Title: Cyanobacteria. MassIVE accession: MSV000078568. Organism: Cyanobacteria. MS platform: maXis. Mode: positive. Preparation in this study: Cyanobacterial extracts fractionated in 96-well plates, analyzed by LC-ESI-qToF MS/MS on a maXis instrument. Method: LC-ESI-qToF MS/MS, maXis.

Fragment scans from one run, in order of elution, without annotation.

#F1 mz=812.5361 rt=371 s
398.266=100;
437.277=59;
399.268=27;
438.279=17;
436.276=8;
400.272=4;
295.152=3;
401.280=3;
552.359=3;
313.171=3

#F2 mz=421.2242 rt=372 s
363.149=100;
321.139=80;
419.232=78;
287.110=71;
385.203=71;
305.161=70;
191.058=68;
272.137=67;
288.166=66;
106.079=65

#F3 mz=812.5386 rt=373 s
398.266=100;
437.277=56;
399.269=26;
438.280=18;
400.275=7;
551.352=4;
436.274=3;
295.158=2;
279.193=2;
405.253=2

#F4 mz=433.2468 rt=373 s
267.120=100;
225.072=66;
301.175=43;
399.262=43;
400.266=41;
313.161=34;
251.151=30;
431.264=30;
98.059=29;
278.226=29

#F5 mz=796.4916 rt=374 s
421.233=100;
398.265=68;
399.268=44;
437.282=33;
321.144=23;
422.234=22;
379.284=13;
438.280=12;
322.145=11;
221.054=10

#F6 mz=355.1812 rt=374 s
279.192=100;
220.120=14;
263.128=11;
222.905=10;
280.197=10;
259.099=10;
329.145=9;
236.263=9;
261.201=9;
303.166=9

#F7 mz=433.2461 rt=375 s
433.245=100;
313.165=85;
267.130=81;
371.268=66;
309.173=52;
366.194=47;
169.043=46;
227.115=43;
268.140=42;
431.239=42

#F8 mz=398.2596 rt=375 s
299.160=100;
199.071=75;
159.090=53;
283.188=49;
365.254=47;
379.282=42;
254.181=41;
300.165=40;
301.172=29;
323.220=25

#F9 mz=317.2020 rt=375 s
315.194=100;
263.130=59;
173.109=44;
269.149=42;
207.181=39;
200.123=38;
138.047=35;
232.100=33;
301.217=33;
163.105=32

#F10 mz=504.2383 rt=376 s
437.282=100;
213.032=55;
178.059=50;
230.064=49;
502.233=48;
185.040=47;
379.142=47;
355.194=44;
374.702=42;
369.982=41

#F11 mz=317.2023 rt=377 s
315.192=100;
297.182=40;
287.157=39;
247.254=35;
233.064=31;
97.115=27;
267.155=27;
217.139=27;
292.024=25;
191.060=25

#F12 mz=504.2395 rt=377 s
502.229=100;
438.281=84;
437.281=77;
213.029=72;
232.054=69;
360.687=54;
450.274=47;
468.256=47;
215.024=46;
187.067=45

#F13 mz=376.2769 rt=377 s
344.257=100;
121.064=24;
279.189=19;
345.259=18;
138.089=8;
207.180=4;
346.264=4;
301.171=3;
105.068=3;
164.070=3

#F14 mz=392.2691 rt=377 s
279.193=100;
280.194=52;
317.204=52;
107.087=26;
143.091=26;
270.259=24;
214.111=24;
153.162=22;
344.203=22;
130.999=21

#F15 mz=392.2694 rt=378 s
279.192=100;
317.208=64;
390.239=43;
280.193=41;
181.124=26;
207.144=25;
209.159=25;
271.120=25;
390.275=25;
162.097=24

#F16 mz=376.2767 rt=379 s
344.258=100;
121.065=20;
345.258=16;
279.192=13;
138.089=7;
122.067=7;
280.192=7;
346.265=6;
234.149=4;
263.129=4

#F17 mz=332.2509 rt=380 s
121.064=100;
138.090=21;
62.002=20;
265.147=19;
109.107=18;
273.136=17;
305.144=17;
103.056=16;
225.118=16;
207.173=15

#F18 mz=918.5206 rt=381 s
504.248=100;
505.249=32;
506.247=29;
507.251=11;
508.254=6;
301.182=5;
437.271=4;
544.248=4;
915.482=3;
418.134=2

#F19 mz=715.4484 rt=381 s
301.175=100;
437.275=32;
715.456=24;
398.263=24;
397.285=17;
295.184=17;
647.337=15;
713.468=15;
177.099=14;
325.255=13

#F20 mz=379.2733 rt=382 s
279.194=100;
345.260=54;
344.259=54;
295.161=30;
313.166=29;
121.066=25;
346.265=22;
301.177=21;
281.142=18;
377.224=17

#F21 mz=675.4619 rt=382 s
301.173=100;
437.275=23;
302.182=23;
398.276=19;
295.180=15;
405.184=12;
517.149=12;
673.402=12;
558.390=12;
160.094=11

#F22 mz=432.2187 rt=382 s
399.259=100;
103.054=85;
338.185=85;
259.919=83;
363.142=82;
149.098=81;
317.202=72;
244.005=71;
319.231=71;
321.204=71

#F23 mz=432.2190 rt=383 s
317.209=100;
399.266=75;
256.108=66;
371.267=66;
363.144=65;
119.082=61;
225.076=57;
264.133=57;
273.031=56;
276.343=56

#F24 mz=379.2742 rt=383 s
279.193=100;
345.261=57;
313.172=42;
344.260=38;
295.151=32;
281.141=25;
280.196=20;
377.231=17;
263.133=17;
316.138=16

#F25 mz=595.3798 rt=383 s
301.171=100;
339.188=49;
302.178=23;
340.182=17;
575.405=13;
214.099=11;
571.290=11;
340.113=10;
582.264=10;
351.024=10

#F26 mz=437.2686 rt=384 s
434.225=100;
435.228=57;
301.176=5;
250.139=2;
406.211=2;
434.305=2;
418.261=2;
179.070=2;
261.107=2;
289.082=2

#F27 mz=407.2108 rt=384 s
378.219=100;
155.026=37;
172.053=21;
379.221=13;
154.040=12;
405.260=12;
295.155=8;
313.165=6;
198.031=6;
339.186=5

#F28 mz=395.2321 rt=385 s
317.210=100;
295.187=97;
379.278=41;
235.128=38;
223.136=35;
317.168=34;
113.022=33;
365.261=29;
364.288=29;
95.090=28

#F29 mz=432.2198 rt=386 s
432.229=100

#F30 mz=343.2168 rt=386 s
313.170=100;
341.207=69;
325.210=45;
341.263=43;
296.161=37;
295.160=35;
296.280=33;
281.148=28;
278.122=21;
104.998=20
